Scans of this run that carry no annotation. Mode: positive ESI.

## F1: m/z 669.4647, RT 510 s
# m/z	height
158.9627	0.03
199.0805	0.03
265.9629	0.05
294.9359	0.04
317.1699	0.04
361.2321	0.04
385.1986	0.05
385.2448	0.04
389.2404	0.03
391.2279	0.04
401.2198	0.03
415.3111	0.07
417.2263	0.12
418.2102	0.04
423.2313	0.03
457.3220	0.04
485.3827	0.03
603.5082	0.03
632.6783	0.03
640.4449	0.05
647.7821	0.04
666.0190	0.03
666.4762	0.05
666.9379	0.04
667.1401	0.04
667.4666	0.12
667.5833	0.03
669.4656	1.00

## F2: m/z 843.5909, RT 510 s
# m/z	height
111.0784	0.04
226.9525	0.11
304.9716	0.04
309.1391	0.05
315.3940	0.04
365.1336	0.04
401.9407	0.04
436.2743	0.04
537.9197	0.04
545.4660	0.04
562.3894	0.05
581.6317	0.04
747.2609	0.05
773.5579	0.05
776.5301	0.04
806.5865	0.08
811.2866	0.04
815.5743	0.04
816.7845	0.04
818.6667	0.04
839.6107	0.05
840.5551	0.11
840.6420	0.11
841.5662	0.09
841.6055	0.20
841.6569	0.07
842.0662	0.04
843.5890	1.00

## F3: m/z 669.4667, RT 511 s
# m/z	height
226.9561	0.02
255.1176	0.02
265.9645	0.01
283.2652	0.01
311.2906	0.02
361.2271	0.01
366.1385	0.01
385.1954	0.02
385.2210	0.02
391.2410	0.01
397.2160	0.01
401.2299	0.02
413.2725	0.01
415.3191	0.02
570.3783	0.01
573.4171	0.02
600.4392	0.01
647.4463	0.01
664.8959	0.01
665.4539	0.01
665.5359	0.01
666.4724	0.02
666.7336	0.01
666.7840	0.01
666.9819	0.01
667.4626	0.03
667.5427	0.02
669.4659	1.00

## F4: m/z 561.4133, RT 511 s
# m/z	height
109.1067	0.07
148.1313	0.05
226.9485	0.05
247.0918	0.06
249.1027	0.06
261.1377	0.06
262.1467	0.05
275.1243	0.07
277.0970	0.05
280.1577	0.06
304.1874	0.06
305.1758	0.06
307.1844	0.05
332.2546	0.05
391.2579	0.05
394.0556	0.07
411.1281	0.05
438.5329	0.05
487.2867	0.06
504.3783	0.08
518.2909	0.07
532.4478	0.06
546.4886	0.06
550.8158	0.05
559.3692	0.06
559.4052	0.08
559.4932	0.05
561.4103	1.00

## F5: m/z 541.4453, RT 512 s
# m/z	height
134.9985	0.07
158.0931	0.09
184.8875	0.09
185.0497	0.09
187.1494	0.08
191.2358	0.12
200.9552	0.09
229.1166	0.07
230.9655	0.12
233.1223	0.15
235.1305	0.09
248.8425	0.15
259.1225	0.10
261.1446	0.17
265.9500	0.07
285.1791	0.08
286.3019	0.07
287.3527	0.10
351.3446	0.09
385.2902	0.12
428.1550	0.10
484.2887	0.09
499.1977	0.08
499.3176	0.09
538.4343	0.08
539.3993	0.08
539.4500	0.07
541.4424	1.00

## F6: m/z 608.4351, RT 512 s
# m/z	height
125.0948	0.32
129.9873	0.33
132.9890	0.31
135.0101	0.30
147.9933	0.39
158.9650	0.36
193.1215	0.34
195.0607	0.27
198.0970	0.34
265.9727	0.31
299.0691	0.35
310.3292	0.27
338.1453	0.27
356.1882	0.29
363.2031	0.27
396.1942	0.28
403.2431	0.29
428.3731	0.32
433.0863	0.32
451.3049	0.33
469.2741	0.29
481.4222	0.34
605.4348	0.95
605.8440	0.33
606.2895	0.31
606.4476	1.00
606.4938	0.55
608.4394	0.71

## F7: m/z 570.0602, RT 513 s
# m/z	height
158.9593	0.06
193.1272	0.05
197.1132	0.04
210.1652	0.04
226.9514	0.12
267.1515	0.04
267.2003	0.04
287.2518	0.04
315.1589	0.10
320.1660	0.04
320.7070	0.05
329.2365	0.05
363.9276	0.05
381.2961	0.04
383.2673	0.04
395.3702	0.05
406.9778	0.04
413.3693	0.04
417.3309	0.09
418.3329	0.07
430.9091	0.05
536.4617	0.04
553.7137	0.04
562.8054	0.04
564.8358	0.05
566.9013	0.05
567.8852	0.05
570.0558	1.00

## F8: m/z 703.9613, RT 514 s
# m/z	height
158.9613	0.08
186.1661	0.05
226.9518	0.18
227.9594	0.05
235.1460	0.05
261.1080	0.07
261.1514	0.09
267.1743	0.05
294.9380	0.05
361.2363	0.06
362.9269	0.08
365.1375	0.11
417.2224	0.20
419.2370	0.08
430.9130	0.12
498.9032	0.08
546.4171	0.06
607.3530	0.05
635.4757	0.06
663.4620	0.07
669.4666	1.00
669.9642	0.52
670.4706	0.41
670.5400	0.05
670.9685	0.12
700.4757	0.08
700.5237	0.05
701.4926	0.46

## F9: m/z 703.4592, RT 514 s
# m/z	height
207.0945	0.05
226.9499	0.35
227.9591	0.08
237.1213	0.05
242.0909	0.05
261.1474	0.12
265.9596	0.05
362.2826	0.05
362.9245	0.13
365.1307	0.06
381.1208	0.04
390.8724	0.05
401.9223	0.06
417.2315	0.09
430.9111	0.10
449.2750	0.05
545.4081	0.06
589.9728	0.04
647.9655	0.04
651.4579	0.04
669.4649	1.00
669.9677	0.64
670.4703	0.21
670.9656	0.13
680.4767	0.04
699.4856	0.06
700.5013	0.07
701.4993	0.37

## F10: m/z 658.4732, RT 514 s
# m/z	height
173.1540	0.37
173.1841	0.13
213.1128	0.12
226.9482	0.13
231.1904	0.15
267.1577	0.16
317.1602	0.13
343.2251	0.12
373.1866	0.12
377.0092	0.11
385.2246	0.12
401.2274	1.00
402.2282	0.38
429.2748	0.14
487.3193	0.16
495.2555	0.11
501.3280	0.11
543.3828	0.11
599.4097	0.11
607.3910	0.14
654.9513	0.22
655.0128	0.11
655.4591	0.22
655.5057	0.20
655.5488	0.12
656.4905	0.25
656.9612	0.12
658.4742	0.53

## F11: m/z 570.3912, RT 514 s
# m/z	height
59.0779	0.06
90.9794	0.06
107.0846	0.05
129.9972	0.07
132.9889	0.05
145.1045	0.06
158.9593	0.06
173.1631	0.05
226.9517	0.26
228.9540	0.08
259.1160	0.05
265.9609	0.09
271.1411	0.07
275.1726	0.10
276.1841	0.05
316.1574	0.06
319.2169	0.06
362.9364	0.06
404.9459	0.05
417.3438	0.15
443.3096	0.05
451.9302	0.05
459.3554	0.06
516.9695	0.05
533.0994	0.05
541.5811	0.07
565.6057	0.06
570.3904	1.00

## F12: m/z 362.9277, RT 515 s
# m/z	height
45.0293	0.30
113.0192	0.26
131.1766	0.33
158.9651	1.00
160.9689	0.22
161.2087	0.33
192.9418	0.35
202.1930	0.32
204.9594	0.25
217.0792	0.30
223.0974	0.24
225.1336	0.30
226.9472	0.34
227.9548	0.27
237.1136	0.26
243.1015	0.36
247.0948	0.24
249.1403	0.26
266.1413	0.21
270.8922	0.28
275.1209	0.23
276.1907	0.33
277.1797	0.24
284.8400	0.22
309.9159	0.22
360.2378	0.26
361.1649	0.66
361.2165	0.34

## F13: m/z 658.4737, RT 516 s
# m/z	height
115.1125	0.05
173.1544	0.13
185.1369	0.04
214.1591	0.05
231.1989	0.05
233.1767	0.06
289.2387	0.07
343.2986	0.05
347.2775	0.07
375.2021	0.05
378.1952	0.04
401.2292	1.00
402.2341	0.22
403.2423	0.04
411.3624	0.05
429.2914	0.07
487.3195	0.07
488.3298	0.07
495.2697	0.10
551.3255	0.07
601.9974	0.05
622.7982	0.04
633.4486	0.04
655.4542	0.09
656.3800	0.05
656.4821	0.07
656.9317	0.06
658.4690	0.47

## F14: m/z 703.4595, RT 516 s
# m/z	height
226.9516	0.18
362.9269	0.06
365.1444	0.04
430.9074	0.06
430.9613	0.04
663.4523	0.06
669.4649	1.00
669.9651	0.49
670.4672	0.30
670.9709	0.20
700.4760	0.05
700.5110	0.07
701.4194	0.05
701.4932	0.20

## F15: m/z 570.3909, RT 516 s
# m/z	height
135.0076	0.06
158.9648	0.08
162.0505	0.07
226.9554	0.10
281.1366	0.05
301.1778	0.05
316.1855	0.05
317.1705	0.06
319.1769	0.05
327.1918	0.05
341.2090	0.05
418.9668	0.05
430.9366	0.05
492.4886	0.05
499.5349	0.05
500.6066	0.07
505.3855	0.06
517.8242	0.05
529.8167	0.07
545.8142	0.06
568.2943	0.05
570.3900	1.00

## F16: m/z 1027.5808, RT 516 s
# m/z	height
158.9623	0.06
226.9481	0.12
363.2937	0.04
365.1354	1.00
366.1383	0.18
367.1387	0.08
367.2067	0.07
685.4339	0.15
686.4431	0.04
1025.6788	0.05

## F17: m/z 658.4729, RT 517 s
# m/z	height
59.0504	0.09
173.1538	0.18
184.8170	0.10
185.1333	0.14
214.1533	0.26
226.9622	0.14
248.9801	0.09
285.2192	0.09
311.2123	0.13
401.2308	0.99
402.2368	0.29
403.2337	0.16
411.3701	0.14
422.2008	0.09
445.3088	0.11
495.2715	0.23
544.3610	0.10
551.3196	0.21
591.4756	0.09
607.3837	0.12
623.4502	0.09
627.5067	0.10
632.4380	0.10
655.4431	0.22
655.5193	0.21
656.4623	0.10
656.5056	0.10
658.4769	1.00

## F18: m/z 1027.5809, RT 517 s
# m/z	height
158.9638	0.05
226.9470	0.07
265.9644	0.04
362.2445	0.07
363.2441	0.04
365.1364	1.00
366.1394	0.27
685.4341	0.17
686.4383	0.05
1025.6918	0.06

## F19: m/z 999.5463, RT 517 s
# m/z	height
51.9530	0.08
143.1183	0.07
158.9493	0.07
183.2120	0.07
209.1243	0.15
220.0425	0.08
226.9508	0.20
250.1456	0.08
265.1526	0.10
265.9592	0.07
265.9670	0.12
293.8747	0.08
321.2551	0.08
335.1871	0.15
337.1027	1.00
337.1980	0.09
338.1073	0.26
352.9003	0.08
518.4489	0.08
520.3433	0.07
547.3019	0.07
685.4327	0.30
685.4946	0.08
686.4315	0.20
711.5005	0.07
844.6616	0.08
995.7145	0.09
997.6895	0.08

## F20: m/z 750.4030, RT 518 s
# m/z	height
109.1087	0.10
175.1128	0.10
226.9486	0.14
249.1527	0.11
269.0982	0.09
387.2132	0.12
443.2717	0.10
467.2606	0.10
487.1934	0.09
489.1651	0.17
499.2819	0.11
669.4788	0.11
685.4363	0.27
686.4384	0.14
687.4399	0.09
693.3390	0.35
693.4052	0.10
694.3546	0.17
695.3424	0.32
708.9567	0.11
709.3794	1.00
710.3925	0.51
711.3783	0.53
712.3806	0.17
713.3909	0.17
746.4998	0.10
747.5598	0.23
748.5195	0.33

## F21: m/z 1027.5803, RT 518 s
# m/z	height
226.9518	0.05
365.1360	1.00
365.8956	0.04
366.1380	0.21
367.1521	0.05
401.2284	0.04
478.3589	0.04
685.4353	0.12
686.4355	0.05

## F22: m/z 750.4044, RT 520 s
# m/z	height
331.1401	0.12
333.0664	0.07
343.2359	0.07
369.1541	0.07
471.1562	0.09
471.3047	0.08
473.1507	0.11
487.1768	0.09
488.1779	0.07
489.1639	0.09
519.2278	0.07
653.3243	0.11
655.3275	0.10
669.9738	0.09
685.4231	0.09
685.4823	0.08
693.3500	0.21
694.3570	0.07
695.3506	0.15
696.3372	0.07
708.9301	0.07
709.3748	1.00
709.4657	0.07
710.3859	0.36
711.3779	0.48
712.3824	0.13
747.5281	0.14
748.5311	0.15

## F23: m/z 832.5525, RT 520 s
# m/z	height
90.9793	0.11
116.9898	0.12
219.0583	0.12
226.9488	0.16
260.0802	0.13
348.2869	0.13
362.9374	0.12
409.2346	0.11
421.2247	0.14
443.3260	0.11
469.3467	0.11
482.4082	0.12
505.3205	0.11
531.3557	0.10
545.2892	0.13
573.3450	0.15
577.3279	0.14
697.4764	0.16
699.4052	0.11
749.5453	0.13
764.5644	1.00
765.5570	0.48
766.5626	0.41
767.4650	0.12
828.6480	0.14
829.5381	0.31
829.6100	0.14
830.5912	0.16

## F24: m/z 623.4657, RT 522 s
# m/z	height
123.0878	0.17
125.1016	0.15
129.9904	0.33
160.1174	0.16
164.9366	0.19
185.1282	0.15
199.1423	0.17
200.1483	0.16
200.9452	0.15
210.0962	0.17
211.0930	0.51
212.0923	0.16
216.9246	0.16
226.9438	0.22
271.1608	0.16
312.2941	0.27
313.1839	0.27
335.1789	0.17
343.1847	0.17
365.1494	0.16
391.2040	0.17
396.3692	0.18
553.4015	0.15
619.9484	0.15
620.4458	0.29
620.4882	0.30
621.4440	1.00
623.4570	0.71

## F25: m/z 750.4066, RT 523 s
# m/z	height
158.9619	0.10
233.0762	0.08
253.0793	0.07
285.8478	0.07
301.0257	0.09
316.0762	0.07
331.1494	0.11
331.1898	0.07
387.2037	0.20
471.3139	0.11
569.8465	0.07
653.3164	0.07
654.3016	0.10
685.4630	0.12
693.3398	0.23
694.3522	0.18
695.3544	0.11
696.3517	0.08
709.3802	1.00
710.3818	0.73
710.5350	0.08
711.3725	0.63
712.3803	0.29
713.3895	0.11
729.1562	0.11
747.5045	0.09
747.5405	0.08
748.5175	0.16

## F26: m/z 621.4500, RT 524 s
# m/z	height
67.0913	0.05
150.9985	0.05
153.0975	0.04
158.9619	0.04
165.1103	0.04
209.0749	0.04
210.0843	0.05
210.1102	0.04
211.0941	0.06
243.9323	0.04
318.1761	0.06
326.8972	0.04
329.1770	0.04
335.1954	0.04
361.2372	0.05
379.2598	0.05
401.7191	0.04
412.3686	0.04
433.3471	0.12
434.3541	0.15
451.8246	0.04
579.4302	0.06
593.5333	0.04
618.4530	0.05
619.3197	0.05
619.4542	0.26
619.9088	0.06
621.4490	1.00

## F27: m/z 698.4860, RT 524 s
# m/z	height
181.9465	0.03
191.1039	0.03
211.9880	0.03
226.9513	0.11
226.9810	0.06
311.2879	0.05
312.3025	0.03
341.3195	0.03
362.9214	0.04
388.8386	0.03
417.2292	0.09
418.2348	0.03
430.9123	0.04
438.2830	0.03
443.2503	0.04
585.4205	0.03
613.0112	0.03
616.3984	0.03
633.4341	0.03
638.9666	0.03
695.4561	0.06
695.5142	0.04
695.5455	0.07
695.9865	0.04
696.5266	0.05
696.9294	0.03
696.9741	0.08
698.4859	1.00

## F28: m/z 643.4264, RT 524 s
# m/z	height
121.0970	0.05
129.9881	0.08
164.9189	0.09
174.0068	0.06
226.0148	0.05
232.1486	0.05
233.0751	1.00
234.0824	0.15
237.1105	0.06
271.1411	0.05
302.7532	0.06
310.8934	0.07
326.1727	0.05
335.1789	0.05
359.2279	0.08
361.1942	0.09
361.2336	0.07
362.1880	0.06
362.2139	0.05
383.2163	0.07
385.2366	0.13
386.2297	0.07
388.2477	0.06
435.2243	0.06
443.2930	0.06
640.4437	0.08
641.4827	0.16
643.4306	0.72

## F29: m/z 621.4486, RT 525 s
# m/z	height
152.1713	0.04
189.2363	0.05
209.0824	0.07
210.1102	0.03
211.0915	0.12
217.0002	0.03
297.2766	0.04
307.1827	0.07
311.3003	0.04
314.1805	0.03
317.1943	0.07
333.1867	0.04
334.1893	0.03
343.1957	0.07
361.2501	0.03
362.2436	0.08
363.2260	0.04
411.3563	0.08
433.3481	0.15
433.3957	0.03
496.8101	0.05
515.3974	0.04
581.4641	0.04
607.3083	0.03
619.1019	0.04
619.4552	0.11
619.5919	0.04
621.4476	1.00

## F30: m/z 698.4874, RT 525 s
# m/z	height
158.9623	0.01
226.9155	0.02
226.9525	0.07
265.9629	0.01
294.9444	0.02
311.2910	0.02
317.1652	0.01
362.9398	0.03
382.3604	0.02
416.2119	0.02
417.2346	0.03
417.3446	0.01
439.2868	0.01
441.2939	0.01
445.2840	0.02
466.3149	0.01
590.0695	0.02
601.4760	0.01
630.4846	0.01
639.5698	0.01
650.0883	0.01
652.4279	0.01
690.0760	0.02
695.4778	0.04
695.6523	0.01
695.9916	0.01
696.5221	0.03
698.4852	1.00

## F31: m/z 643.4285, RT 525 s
# m/z	height
107.0538	0.09
159.1124	0.08
164.9152	0.13
191.1093	0.07
200.0695	0.07
215.0915	0.07
225.1128	0.07
226.9406	0.07
233.0740	0.71
307.8539	0.07
331.1499	0.08
333.1665	0.10
335.1497	0.07
345.2108	0.08
347.2674	0.08
355.0031	0.07
361.2373	0.07
362.2360	0.13
363.2902	0.10
385.2358	0.10
386.2477	0.09
389.2310	0.16
477.4380	0.07
545.3687	0.07
577.3906	0.08
641.4714	0.10
641.5701	0.07
643.4295	1.00

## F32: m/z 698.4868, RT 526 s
# m/z	height
122.0551	0.01
142.9399	0.01
226.9516	0.05
282.9868	0.01
362.9241	0.01
399.2291	0.01
403.2666	0.01
417.2228	0.01
459.3861	0.01
475.0724	0.01
491.8092	0.01
528.4214	0.01
630.5453	0.01
631.4825	0.01
643.4223	0.01
672.5195	0.01
684.1122	0.01
685.9286	0.01
694.8320	0.01
695.0015	0.01
695.5013	0.01
695.5419	0.01
695.9787	0.02
696.2228	0.01
696.3635	0.01
696.4800	0.01
696.5186	0.01
698.4868	1.00

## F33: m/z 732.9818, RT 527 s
# m/z	height
103.0528	0.07
197.9736	0.07
219.1437	0.07
226.9493	0.25
232.9126	0.07
265.9651	0.07
270.7415	0.07
289.1688	0.07
362.9242	0.12
419.3169	0.08
433.3797	0.07
445.2885	0.11
473.2884	0.10
475.2953	0.07
644.4382	0.08
692.0305	0.08
694.0408	0.07
697.4764	0.17
698.4851	1.00
698.9872	0.42
699.2513	0.09
699.4937	0.31
699.9894	0.28
702.5537	0.07
729.5247	0.23
729.5320	0.22
730.5303	0.17
731.0226	0.07

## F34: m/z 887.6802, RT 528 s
# m/z	height
127.1157	0.11
158.9698	0.10
199.1050	0.10
232.9014	0.20
236.0950	0.12
249.1371	0.20
305.1592	0.11
305.2079	0.13
337.2317	0.11
402.2294	0.17
403.2470	0.14
403.2949	0.11
417.2268	0.15
430.9107	0.11
547.3721	0.10
587.3434	0.11
629.3846	0.15
629.4234	0.13
631.4226	0.20
633.4443	0.15
819.5833	0.14
823.5676	0.11
857.5841	0.10
883.6710	0.12
884.6411	0.15
885.6460	0.23
885.6650	0.22
887.6770	1.00

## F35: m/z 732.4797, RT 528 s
# m/z	height
142.9495	0.07
143.1350	0.06
165.1665	0.06
226.9545	0.11
234.8896	0.06
295.1307	0.06
417.3283	0.07
447.2668	0.09
477.3120	0.10
499.4153	0.06
524.3704	0.06
667.1487	0.06
697.9078	0.07
698.3702	0.10
698.4869	1.00
698.9839	0.85
699.1788	0.07
699.4901	0.72
700.0023	0.16
700.9725	0.06
706.8250	0.07
709.4656	0.06
729.0003	0.08
729.5311	0.25
730.0126	0.07
730.4064	0.07
730.4719	0.11
730.5376	0.15

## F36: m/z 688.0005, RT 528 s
# m/z	height
106.9489	0.12
115.1155	0.10
167.0014	0.12
226.9486	0.16
231.1968	0.15
255.1584	0.11
291.1845	0.11
311.2266	0.12
377.2023	0.11
401.2235	0.34
402.2304	0.17
403.2505	0.43
404.2393	0.16
405.2213	0.17
429.2686	0.20
505.3120	0.12
546.4280	0.13
546.4606	0.11
570.3972	0.12
601.4233	0.12
645.4097	0.11
684.4835	0.16
684.9632	0.12
685.4362	1.00
685.5018	0.98
685.5697	0.14
686.1362	0.46
686.4668	0.53

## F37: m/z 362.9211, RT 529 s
# m/z	height
79.0750	0.16
106.0173	0.23
113.8813	0.17
118.8730	0.19
121.0905	0.18
128.8254	0.16
137.0371	0.17
158.9662	0.52
176.0879	0.21
176.9809	0.18
214.2727	0.21
226.9512	1.00
228.9751	0.18
238.0730	0.20
243.1044	0.42
245.1232	0.18
275.1638	0.20
283.1945	0.21
293.1696	0.23
303.1789	0.17
305.1592	0.25
319.2020	0.19
328.9641	0.16
347.1859	0.16
348.3169	0.18
360.2316	0.19
361.1645	0.21
361.2214	0.31

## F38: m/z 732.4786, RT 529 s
# m/z	height
158.9655	0.07
161.0925	0.04
216.9443	0.04
226.9487	0.13
236.2078	0.04
265.9673	0.07
294.1405	0.04
362.9278	0.08
417.2315	0.07
430.9208	0.08
431.2544	0.04
445.2610	0.05
473.2861	0.06
619.2200	0.05
696.4769	0.04
698.4874	1.00
698.6973	0.07
698.9869	0.81
699.4888	0.40
699.9921	0.15
705.8180	0.07
705.8729	0.05
728.6320	0.04
729.0103	0.05
729.2412	0.05
729.5437	0.22
730.5245	0.10
730.8155	0.04

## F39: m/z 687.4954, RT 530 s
# m/z	height
164.9194	0.17
173.1563	0.31
214.1574	0.25
231.1959	0.25
272.2013	0.14
272.6951	0.13
311.2122	0.14
333.2191	0.14
369.2601	0.13
371.2556	0.16
377.2278	0.22
401.2325	0.33
402.2321	0.23
403.2261	0.16
403.2578	0.17
405.2505	0.20
429.2747	0.25
430.9178	0.16
621.4935	0.16
667.1275	0.13
683.4661	0.18
683.5973	0.21
683.9601	0.20
684.4838	0.25
684.9469	0.16
685.4344	1.00
685.4935	0.50
687.4876	0.23

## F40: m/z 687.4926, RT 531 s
# m/z	height
130.9873	0.20
149.0642	0.21
173.1534	0.68
173.1743	0.20
185.1370	0.20
226.9509	0.41
231.1953	0.47
243.1679	0.19
245.1227	0.19
265.9584	0.22
272.1992	0.37
347.2314	0.21
377.2336	0.20
387.2591	0.19
401.2313	0.38
403.2250	0.30
405.2206	0.20
417.2165	0.30
431.2766	0.20
541.4181	0.19
619.4584	0.27
620.5004	0.27
662.4354	0.21
668.1373	0.21
683.4850	0.23
684.4777	0.40
685.4466	1.00
685.5025	0.70

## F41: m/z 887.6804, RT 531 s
# m/z	height
158.9655	0.23
226.9559	0.50
294.9593	0.17
312.7785	0.20
335.9030	0.19
362.9337	0.23
364.9780	0.17
430.9271	0.20
431.3406	0.18
569.3943	0.21
592.8297	0.22
613.3694	0.18
629.4762	0.19
641.1436	0.20
644.4409	0.18
666.3206	0.19
731.4922	0.18
757.5142	0.20
770.8388	0.18
824.5645	0.20
861.1812	0.30
883.6725	0.38
883.7675	0.18
884.6186	0.23
884.6266	0.21
884.6597	0.21
884.6786	0.23
885.6440	1.00

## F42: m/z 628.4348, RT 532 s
# m/z	height
70.9335	0.06
106.9489	0.07
199.0974	0.06
217.0018	0.06
219.0585	0.06
226.9535	0.10
317.2084	0.07
319.2339	0.08
319.2908	0.07
345.2066	0.11
347.2219	0.14
347.2473	0.09
371.2461	0.06
373.2393	0.09
374.2380	0.09
388.6855	0.06
417.3039	0.08
510.4073	0.06
545.3851	0.06
570.0599	0.07
591.6743	0.07
592.9132	0.06
609.3976	0.06
625.4407	0.12
625.4761	0.11
625.5323	0.06
626.3751	0.08
628.4304	1.00

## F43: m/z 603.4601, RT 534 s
# m/z	height
109.0941	0.11
125.0946	0.10
129.9865	0.20
133.1058	0.11
158.9656	0.12
186.9235	0.16
197.9672	0.10
198.9934	0.12
201.0409	0.13
221.9725	0.10
224.9545	0.10
226.9489	0.24
265.9601	0.27
279.1562	0.13
284.8230	0.12
290.1909	0.12
294.2429	0.16
297.7119	0.14
301.1875	0.13
319.1893	1.00
320.1963	0.23
344.2260	0.12
345.2371	0.16
347.2201	0.18
362.1991	0.13
600.4137	0.15
601.4493	0.19
603.4576	0.35

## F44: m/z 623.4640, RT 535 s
# m/z	height
87.8654	0.08
118.0721	0.07
119.0855	0.13
133.1081	0.10
145.0996	0.08
173.1393	0.07
211.0939	0.92
212.1001	0.13
245.2071	0.10
270.9804	0.07
291.2055	0.08
294.0383	0.09
301.1772	0.07
312.3324	0.07
364.2190	0.09
388.2502	0.07
389.2383	0.09
395.3687	0.20
396.3705	0.18
397.3813	0.07
545.3693	0.08
605.3442	0.07
605.4420	0.09
619.4676	0.09
620.4579	0.09
621.4249	0.20
621.4866	0.15
623.4658	1.00

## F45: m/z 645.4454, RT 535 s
# m/z	height
164.9191	0.18
173.1316	0.05
181.1185	0.05
200.1621	0.05
226.8854	0.06
233.0752	0.42
234.0730	0.08
235.1394	0.05
301.1766	0.06
319.1752	0.09
333.1582	0.06
335.1859	0.08
344.1908	0.05
359.1777	0.08
361.2018	0.08
361.2332	0.06
386.2346	0.09
405.1817	0.06
443.3428	0.06
536.0600	0.06
601.3145	0.06
628.8074	0.05
641.5220	0.06
642.4404	0.06
643.4339	0.11
643.5154	0.07
643.9268	0.07
645.4450	1.00

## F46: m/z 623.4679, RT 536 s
# m/z	height
94.0203	0.16
103.9147	0.15
107.0888	0.17
119.0878	0.13
130.9990	0.23
159.1218	0.19
172.1337	0.15
202.1648	0.14
211.0944	1.00
212.0994	0.20
216.9094	0.15
220.8665	0.13
226.9566	0.24
241.1945	0.20
247.2356	0.16
261.1463	0.17
262.1145	0.18
265.9672	0.14
270.9250	0.13
286.0664	0.14
343.2145	0.24
395.3654	0.22
479.3780	0.16
503.7845	0.15
581.4738	0.20
620.4579	0.21
621.4460	0.26
623.4626	0.90

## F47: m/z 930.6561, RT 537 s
# m/z	height
76.0332	0.12
158.9820	0.11
209.1572	0.13
226.9547	0.57
258.9049	0.13
301.1913	0.13
304.9870	0.11
321.9615	0.12
349.2528	0.16
354.9020	0.13
357.1759	0.12
357.9693	0.16
360.1775	0.12
362.9795	0.14
429.2543	0.18
469.9281	0.15
603.4919	0.12
702.4807	0.16
727.5944	0.12
758.4741	0.14
844.6103	0.15
862.5744	0.15
914.5795	0.13
927.6951	0.35
928.6542	0.35
928.7063	0.50
929.1458	0.14
930.6563	1.00

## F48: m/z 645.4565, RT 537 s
# m/z	height
198.0522	0.08
215.0478	0.09
215.1819	0.08
217.0471	0.08
223.0974	0.08
235.0786	0.08
236.9850	0.09
273.1981	0.08
326.8864	0.08
347.0044	0.09
361.2354	0.20
363.2086	0.09
365.1391	0.10
387.2533	0.09
463.9689	0.08
469.9290	0.11
475.9055	0.08
512.9895	0.10
537.4058	0.08
538.5081	0.08
554.9070	0.08
577.8781	0.08
624.1046	0.08
629.4216	0.08
642.1021	0.13
643.4654	0.31
643.5427	0.11
645.4652	1.00

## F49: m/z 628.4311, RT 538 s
# m/z	height
111.1203	0.11
153.8883	0.12
226.9462	0.27
287.1974	0.09
301.1290	0.10
305.1626	0.10
309.9438	0.09
315.1468	0.10
316.1962	0.10
318.9071	0.09
345.2059	0.13
347.1746	0.09
349.0260	0.10
361.2366	0.15
373.2269	0.12
391.2459	0.09
410.2775	0.09
485.5102	0.11
487.3171	0.12
509.3654	0.12
524.8468	0.09
621.0329	0.10
625.4641	0.10
625.4985	0.13
625.9318	0.11
626.4399	0.20
626.4762	0.12
628.4395	1.00

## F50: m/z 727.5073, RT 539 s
# m/z	height
226.9503	0.07
247.0854	0.04
262.2555	0.05
320.8600	0.04
420.8766	0.04
445.2560	0.05
447.2586	0.04
469.2682	0.04
471.2579	0.04
659.4843	0.06
662.5037	0.05
685.4353	0.17
686.4424	0.08
694.0051	0.05
698.4882	0.06
698.9979	0.08
705.4673	0.05
708.5839	0.05
723.5680	0.07
724.5807	0.07
724.8389	0.12
725.1675	0.17
725.4989	0.11
725.5850	0.15
725.7260	0.05
725.8350	0.09
726.0061	0.05
727.5062	1.00

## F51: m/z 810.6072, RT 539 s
# m/z	height
106.8667	0.08
198.1673	0.07
213.1159	0.07
221.9792	0.10
222.1510	0.09
226.9540	0.13
265.9633	0.31
297.2802	0.08
313.0643	0.10
317.1656	0.08
326.9585	0.08
362.9293	0.11
371.2399	0.10
371.8762	0.08
401.9321	0.20
430.9181	0.08
469.9233	0.19
512.8141	0.08
555.3524	0.08
646.4736	0.10
675.4598	0.09
763.0488	0.09
777.5032	0.08
791.0079	0.08
807.0675	0.11
807.5679	0.10
809.0743	0.10
810.6041	1.00

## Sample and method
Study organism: Homo sapiens
MS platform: maXis
Preparation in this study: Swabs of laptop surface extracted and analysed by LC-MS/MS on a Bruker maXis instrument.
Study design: Swab samples were collected from a laptop surface and analysed by LC-MS/MS to profile surface chemistry.
Material: laptop surface swab
Setting: laptop surface
Data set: laptop v3
